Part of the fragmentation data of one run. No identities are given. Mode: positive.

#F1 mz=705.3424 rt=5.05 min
126.021	16
173.131	21
201.120	10
208.061	65
209.129	10
250.121	19
303.183	11
319.242	24
337.254	36
338.255	11
462.268	100
463.272	22
464.265	11
669.325	12

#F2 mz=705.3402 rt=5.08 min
173.126	9
190.049	13
208.061	42
209.126	10
215.137	18
227.142	13
227.179	11
263.135	8
319.241	20
337.255	46
338.259	11
462.268	100
463.268	35
464.266	12

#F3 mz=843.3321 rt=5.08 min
146.032	10
175.046	7
177.054	100
178.061	13
207.061	12
213.054	17
217.087	6
217.114	7
264.137	8
335.091	11
337.254	6
353.094	15
367.117	30
440.192	7

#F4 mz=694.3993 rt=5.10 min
130.068	6
147.047	9
162.049	14
177.056	9
185.103	10
207.064	14
215.139	100
216.140	7
302.172	52
308.215	7
326.230	8
331.160	7
462.274	6
514.333	6

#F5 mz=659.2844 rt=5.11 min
165.091	22
177.055	100
205.129	5
207.063	8
265.154	7
291.146	4
295.182	5
341.113	6
351.085	5
369.120	6
427.361	12
439.188	5
483.306	5
657.353	5

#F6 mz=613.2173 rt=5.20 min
107.084	6
145.027	19
146.033	7
149.059	6
165.088	5
177.055	100
178.056	13
246.110	7
341.184	15
354.251	5
420.143	14
434.338	6
437.174	18
438.176	6

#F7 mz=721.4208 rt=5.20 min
177.058	11
187.148	9
201.118	8
213.124	14
215.139	100
216.143	9
227.178	10
316.185	22
377.276	9
379.297	13
395.292	16
397.202	8
545.284	8
719.351	8

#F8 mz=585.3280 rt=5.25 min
86.097	9
96.091	7
124.113	7
216.101	100
218.151	9
241.158	7
259.150	9
284.166	15
285.175	13
297.225	7
329.185	69
330.193	26
357.181	21
357.229	8

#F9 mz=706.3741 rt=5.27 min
174.053	6
185.081	6
192.066	34
208.058	6
214.133	7
227.138	8
229.149	7
337.251	23
338.248	6
361.279	10
462.268	100
463.273	22
464.263	7
704.430	6

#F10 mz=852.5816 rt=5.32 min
229.156	2
246.147	1
273.184	2
290.213	1
344.256	4
348.287	1
359.233	3
360.236	2
361.284	44
362.289	10
365.314	6
379.295	100
380.299	19
381.305	2

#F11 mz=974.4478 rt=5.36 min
136.073	4
159.085	5
192.065	4
193.061	4
352.116	6
353.101	5
355.020	4
379.295	100
380.304	15
383.354	5
474.308	4
522.254	4
535.243	5
974.458	10

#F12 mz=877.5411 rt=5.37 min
136.068	2
177.056	6
178.057	2
207.068	2
290.214	2
344.260	5
361.282	41
362.251	4
362.284	10
365.285	3
365.318	4
369.126	2
379.295	100
380.297	15

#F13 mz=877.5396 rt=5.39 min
177.056	35
178.056	8
241.182	5
265.159	8
291.134	8
344.258	7
361.240	10
361.279	33
362.288	8
365.321	6
379.294	100
380.294	28
381.211	6
456.730	6

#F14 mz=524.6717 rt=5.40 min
106.065	27
160.042	100
177.055	17
191.078	20
201.063	17
208.113	16
231.097	16
293.139	34
333.093	32
346.205	13
349.294	11
488.323	22
506.329	26
522.357	13

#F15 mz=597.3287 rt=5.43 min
95.084	5
116.072	6
197.086	7
210.091	61
211.095	9
228.103	11
229.155	8
238.086	100
239.090	28
256.095	37
323.175	40
324.180	7
351.175	14
436.267	5

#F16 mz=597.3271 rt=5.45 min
116.072	11
182.096	6
197.082	16
210.090	34
211.096	14
228.103	7
232.168	9
238.085	100
239.088	21
256.093	31
257.097	5
323.174	26
324.176	12
351.173	17

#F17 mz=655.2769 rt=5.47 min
109.086	3
133.108	3
141.099	3
161.096	4
165.093	8
201.167	3
206.121	3
285.176	3
351.136	3
397.369	3
423.317	3
461.252	7
479.276	5
655.278	100

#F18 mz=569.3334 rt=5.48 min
86.095	11
101.058	5
116.070	11
182.106	5
200.104	100
201.109	13
228.103	7
230.150	5
268.164	5
279.188	5
313.190	46
314.186	5
341.179	7
342.183	9

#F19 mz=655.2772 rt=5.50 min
116.068	7
120.089	7
141.016	9
147.122	7
148.001	7
165.094	20
175.144	7
191.101	6
229.165	7
325.158	8
341.119	6
469.261	7
479.278	9
655.278	100

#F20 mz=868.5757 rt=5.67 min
187.076	5
292.225	5
293.209	9
345.279	4
361.286	5
363.300	55
364.301	21
367.333	13
381.312	100
382.317	35
385.336	13
395.322	5
476.174	4
510.256	8

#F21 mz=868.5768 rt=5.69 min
184.071	5
276.193	4
282.178	5
346.273	8
363.300	50
364.306	5
367.329	6
381.268	8
381.310	100
382.312	26
385.335	12
510.257	8
511.260	5
768.432	6

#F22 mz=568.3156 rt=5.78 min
86.095	6
116.072	7
151.075	28
152.083	4
170.098	5
175.075	4
191.107	11
198.091	85
199.095	13
205.122	4
226.086	100
227.090	14
283.180	4
339.177	6

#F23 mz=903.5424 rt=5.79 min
204.183	1
209.079	1
229.153	1
239.235	1
312.195	1
339.166	2
340.173	1
424.237	1
453.254	2
568.340	2
589.182	2
589.300	100
590.301	28
591.303	11

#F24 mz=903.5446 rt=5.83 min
177.053	7
183.149	10
185.084	4
209.078	4
293.219	4
334.143	6
399.322	7
417.335	8
443.228	4
452.253	6
588.303	4
589.297	100
590.297	31
591.308	10

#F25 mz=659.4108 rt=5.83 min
107.086	7
111.117	7
161.138	11
191.085	7
221.188	6
228.076	7
241.190	8
307.240	7
337.246	10
482.325	8
483.297	9
485.351	7
657.384	8
659.413	100

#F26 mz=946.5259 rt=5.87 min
116.070	33
229.156	35
263.139	68
315.176	30
412.226	49
428.252	56
462.238	100
463.244	31
525.307	35
541.340	34
569.333	52
577.302	61
716.399	47
831.463	53

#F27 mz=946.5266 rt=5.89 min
116.070	25
229.154	36
263.140	81
315.168	47
412.220	25
428.252	30
462.238	100
463.240	29
525.305	46
569.330	58
577.309	41
716.404	38
717.403	23
831.469	27

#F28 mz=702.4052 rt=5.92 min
116.072	3
158.117	2
202.088	3
214.143	3
229.153	4
287.176	12
297.162	3
333.180	100
334.183	19
335.185	5
361.185	4
446.262	5
447.277	2
474.253	9

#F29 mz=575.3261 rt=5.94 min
105.068	7
119.086	6
158.096	9
171.111	6
172.114	8
206.099	10
229.153	15
271.180	100
272.179	9
282.073	7
299.173	36
300.184	6
319.181	12
399.254	31

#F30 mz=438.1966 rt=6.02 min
95.084	13
110.071	12
119.086	14
136.072	14
137.107	11
150.120	12
177.055	21
195.077	11
214.116	10
239.114	16
249.082	15
266.140	11
303.115	19
438.196	100

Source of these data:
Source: Mus musculus
Mass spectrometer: maXis
Preparation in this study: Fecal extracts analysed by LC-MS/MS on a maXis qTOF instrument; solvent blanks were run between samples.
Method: maXis qTOF, LC-MS/MS
Time: 24 hours
Treatment: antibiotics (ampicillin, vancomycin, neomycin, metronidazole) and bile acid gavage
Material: feces
Data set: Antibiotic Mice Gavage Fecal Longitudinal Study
